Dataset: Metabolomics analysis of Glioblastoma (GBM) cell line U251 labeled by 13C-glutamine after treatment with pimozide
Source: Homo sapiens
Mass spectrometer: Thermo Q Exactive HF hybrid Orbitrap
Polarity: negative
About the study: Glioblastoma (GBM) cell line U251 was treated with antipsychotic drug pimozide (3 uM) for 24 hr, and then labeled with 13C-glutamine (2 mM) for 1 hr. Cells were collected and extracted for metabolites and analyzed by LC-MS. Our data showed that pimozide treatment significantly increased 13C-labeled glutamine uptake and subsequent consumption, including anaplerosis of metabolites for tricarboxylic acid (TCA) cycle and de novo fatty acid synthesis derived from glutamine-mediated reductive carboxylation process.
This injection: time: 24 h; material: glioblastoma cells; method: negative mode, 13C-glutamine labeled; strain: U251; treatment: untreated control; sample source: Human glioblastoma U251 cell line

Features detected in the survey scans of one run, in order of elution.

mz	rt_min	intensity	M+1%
115.076	13.46	9.1e5	-
210.049	13.50	1.9e5	-
182.009	13.51	5.3e5	-
91.004	13.52	1.1e6	-
243.087	13.57	2.9e5	12
315.833	13.61	1.5e5	-
202.108	13.64	2.3e5	9
116.928	13.68	3.3e5	-
202.108	13.76	2.1e5	12
183.066	13.79	6.3e5	10
154.015	13.80	2.4e5	-
255.822	13.80	4.6e5	-
259.816	13.82	1.5e5	-
171.066	13.87	2.0e5	9
223.025	13.88	1.8e5	11
179.035	14.05	3.2e5	10
487.305	14.13	2.0e5	27
190.928	14.18	2.3e5	-
173.082	14.28	5.9e5	9
171.066	14.30	7.0e5	9
187.097	14.37	3.1e5	-
236.093	14.45	2.1e5	14
207.066	14.59	2.9e5	13
259.001	14.66	2.3e5	-
178.978	14.71	3.3e5	-
244.985	14.73	1.5e5	-
200.129	14.79	3.2e5	-
182.010	14.80	9.2e5	7
211.097	14.84	1.6e5	13
229.108	14.84	1.5e5	13
173.082	14.87	6.6e5	9
261.134	14.87	2.1e5	14
199.097	14.89	2.1e5	11
353.049	14.89	1.2e6	21
573.271	14.92	1.6e5	33
136.863	15.12	5.5e5	-
132.868	15.12	1.5e6	-
121.030	15.20	3.4e5	8
237.076	15.27	1.3e6	13
197.082	15.31	1.6e5	12
